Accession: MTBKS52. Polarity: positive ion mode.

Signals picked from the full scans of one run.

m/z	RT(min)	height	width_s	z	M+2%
113.966	0.11	4.5e1	28	-	-
130.968	0.31	4.4e1	19	-	-
128.954	0.57	3.7e1	9	-	-
113.969	0.61	4.1e1	5	-	-
223.988	0.70	4.5e2	3	-	-
111.011	0.70	2.6e2	5	-	-
638.888	0.70	1.8e2	3	-	-
641.882	0.70	1.6e2	2	-	-
639.885	0.70	1.6e2	4	-	-
128.022	0.70	1.4e2	5	-	-
184.965	0.70	1.0e2	3	-	-
383.933	0.70	9.4e1	3	-	-
183.966	0.70	7.9e1	4	-	-
526.902	0.70	6.8e1	3	-	-
441.882	0.70	5.4e1	3	-	-
112.008	0.71	2.6e2	5	-	-
254.945	0.71	2.2e2	3	-	-
140.963	0.71	2.1e2	4	-	-
640.879	0.71	2.1e2	4	-	-
225.991	0.71	1.8e2	4	1	-
213.918	0.71	1.6e2	3	-	-
224.992	0.71	1.5e2	4	-	-
382.932	0.71	1.5e2	3	-	-
642.884	0.71	1.4e2	3	-	-
151.037	0.71	1.2e2	4	-	-
671.839	0.71	1.1e2	3	-	-
670.838	0.71	9.4e1	3	-	-
202.974	0.71	9.2e1	4	-	-
643.868	0.71	8.5e1	3	-	-
672.835	0.71	8.2e1	3	-	-
415.885	0.71	8.1e1	3	-	-
231.928	0.71	7.9e1	3	1	-
112.970	0.71	7.8e1	4	-	-
444.834	0.71	5.9e1	3	-	-
100.026	0.71	5.0e1	4	-	-
110.001	0.72	7.7e2	3	-	-
182.964	0.72	2.6e2	4	-	-
200.976	0.72	2.3e2	4	-	-
413.885	0.72	1.1e2	3	-	-
114.990	0.72	1.1e2	4	-	-
129.038	0.72	7.2e1	4	-	-
255.945	0.73	6.4e1	4	-	-
510.785	0.77	2.0e2	2	-	-
594.746	0.77	9.7e1	4	-	-
846.635	0.77	8.7e1	3	-	-
680.708	0.77	7.0e1	3	-	-
1149.477	0.77	3.9e1	3	-	-
274.876	0.78	5.1e2	3	-	-
526.760	0.78	4.7e2	3	-	-
442.799	0.78	3.6e2	3	-	-
610.724	0.78	1.5e2	2	-	-
444.798	0.78	1.4e2	3	-	-
276.877	0.78	1.3e2	3	-	-
778.650	0.78	1.2e2	4	-	-
678.710	0.78	1.1e2	3	-	-
946.573	0.78	1.0e2	4	-	-
862.604	0.78	1.0e2	3	-	-
948.569	0.78	9.8e1	3	-	-
530.759	0.78	5.9e1	3	-	-
1200.447	0.78	5.7e1	3	-	-
290.847	0.79	2.6e3	3	-	-
206.883	0.79	1.6e3	3	-	-
292.849	0.79	8.3e2	3	-	-
542.733	0.79	7.3e2	3	-	-
458.771	0.79	5.9e2	3	-	-
544.733	0.79	3.9e2	4	-	-
460.768	0.79	2.6e2	3	-	-
528.757	0.79	2.2e2	3	-	-
358.840	0.79	1.4e2	3	-	-
694.682	0.79	1.4e2	3	-	-
291.856	0.79	1.2e2	2	-	-
710.661	0.79	9.6e1	3	-	-
864.597	0.79	9.1e1	3	-	-
612.727	0.79	8.7e1	3	-	-
448.759	0.79	7.7e1	4	-	-
1036.494	0.79	7.5e1	2	-	-
936.561	0.79	6.9e1	3	-	-
938.569	0.79	5.5e1	3	-	-
1052.485	0.79	5.5e1	4	-	-
376.810	0.79	5.2e1	2	-	-
920.570	0.79	3.9e1	3	-	-
1117.488	0.79	3.8e1	3	-	-
122.924	0.79	9.6e2	2	-	-
208.887	0.79	4.6e2	3	-	-
124.925	0.79	1.9e2	3	-	-
294.848	0.79	1.1e2	3	-	-
1030.520	0.79	8.0e1	3	-	-
952.528	0.79	8.0e1	3	-	-
214.847	0.79	7.7e1	4	-	-
1054.481	0.79	5.1e1	3	-	-
958.523	0.79	5.0e1	2	-	-
212.851	0.81	3.7e2	2	-	-
196.877	0.81	5.6e1	3	-	-
185.034	0.82	3.2e2	2	-	-
175.121	0.82	1.2e2	2	-	-
147.078	0.83	2.4e2	4	-	-
184.075	0.83	1.7e2	2	-	-
105.112	0.83	7.6e1	3	-	-
120.067	0.85	4.3e1	3	-	-
148.059	0.85	4.9e2	3	1	-
